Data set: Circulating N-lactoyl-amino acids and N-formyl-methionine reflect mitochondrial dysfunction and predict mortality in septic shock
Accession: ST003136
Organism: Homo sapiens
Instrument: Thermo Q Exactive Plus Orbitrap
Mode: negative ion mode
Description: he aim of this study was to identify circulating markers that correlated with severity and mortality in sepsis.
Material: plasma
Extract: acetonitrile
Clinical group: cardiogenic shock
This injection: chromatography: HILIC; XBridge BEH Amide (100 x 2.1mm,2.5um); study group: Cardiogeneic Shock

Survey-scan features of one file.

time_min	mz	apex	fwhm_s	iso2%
14.25	325.185	2.1e5	8	-
14.25	311.169	1.5e5	8	-
14.25	339.200	9.5e4	9	-
14.25	281.249	7.6e4	11	-
14.25	241.218	6.4e4	7	-
14.25	299.259	3.8e4	7	-
14.27	115.040	1.5e5	551	-
14.27	92.026	1.4e5	54	-
14.27	106.041	1.3e5	21	-
14.27	118.041	1.2e5	20	-
14.27	120.057	8.8e4	13	-
14.27	130.041	8.6e4	12	-
14.27	116.025	6.4e4	11	-
14.27	144.057	6.2e4	11	-
14.27	132.057	5.3e4	16	-
14.27	172.952	4.2e4	70	-
14.27	90.028	4.0e4	491	-
14.27	269.249	3.9e4	7	-
14.29	304.928	1.3e5	85	-
14.29	87.020	1.1e5	484	-
14.29	352.213	1.1e5	8	-
14.29	142.041	7.7e4	11	-
14.29	74.025	6.7e4	8	-
14.29	124.040	6.4e4	508	-
14.29	235.122	5.1e4	7	-
14.29	157.052	4.8e4	13	-
14.29	292.192	4.5e4	7	-
14.31	227.005	4.8e5	223	-
14.31	244.961	1.1e5	118	-
14.31	167.983	9.5e4	103	-
14.31	364.889	4.4e4	103	-
14.31	128.045	4.3e4	412	-
14.36	232.925	7.0e5	190	-
14.36	134.047	7.8e4	68	-
14.38	136.991	5.4e4	204	-
14.38	228.005	4.8e4	79	-
14.40	285.990	8.4e4	53	-
14.40	391.289	7.2e4	8	-
14.40	74.025	6.7e4	21	-
14.40	278.001	4.3e4	78	-
14.42	232.979	6.4e5	243	-
14.45	328.985	3.9e4	35	-
14.47	118.918	1.4e5	25	-
14.47	313.931	1.0e5	352	-
14.51	246.981	1.3e5	50	-
14.53	156.998	5.6e4	211	-
14.53	164.012	4.8e4	50	-
14.58	116.973	6.5e4	30	-
14.58	351.012	4.2e4	54	-
14.60	99.020	1.2e5	555	-
14.62	156.001	7.9e4	185	-
14.71	236.953	1.1e5	118	-
14.71	336.964	5.0e4	54	-
14.75	174.955	4.2e5	200	-
14.75	313.053	1.0e5	38	31
14.75	155.947	9.0e4	134	-
14.75	374.328	6.6e4	10	-
14.75	248.987	6.4e4	58	-
14.75	287.912	4.6e4	99	-
14.77	73.030	5.4e5	503	-
14.77	314.929	5.1e4	91	-
14.80	196.995	8.1e5	64	-
14.80	167.021	1.2e5	55	-
14.80	257.016	4.5e4	63	-
14.80	186.077	4.4e4	75	-
14.82	254.961	2.3e5	59	-
14.82	122.025	1.0e5	37	-
14.82	334.939	4.3e4	60	-
14.82	184.995	4.0e4	64	-
14.84	179.038	2.0e5	78	-
14.84	209.934	1.4e5	39	-
14.84	250.982	1.3e5	72	-
14.84	256.962	1.2e5	54	-
14.84	199.007	1.0e5	441	-
14.84	221.031	8.5e4	59	-
14.84	348.935	7.6e4	21	-
14.84	396.866	7.1e4	21	-
14.84	370.869	6.3e4	116	-
14.84	198.991	6.2e4	55	-
14.84	252.925	4.2e4	14	-
14.86	310.902	3.1e5	103	-
14.86	286.912	3.0e5	116	-
14.86	335.903	1.1e5	33	-
14.86	197.994	7.6e4	68	-
14.86	474.843	6.8e4	16	23
14.86	293.891	5.1e4	82	-
14.86	344.999	4.7e4	42	-
14.86	312.899	4.4e4	83	-
14.86	270.935	4.0e4	55	-
14.88	210.932	5.6e5	39	-
14.88	336.899	4.3e5	30	14
14.88	292.892	2.4e5	82	-
14.88	197.093	7.2e4	55	-
14.88	156.944	6.3e4	92	-
14.88	414.876	5.9e4	20	-
14.88	252.979	5.1e4	71	-
14.88	267.091	4.8e4	80	-
14.88	294.889	3.6e4	33	-
14.90	173.958	6.6e5	75	-
14.90	311.902	6.6e4	87	-
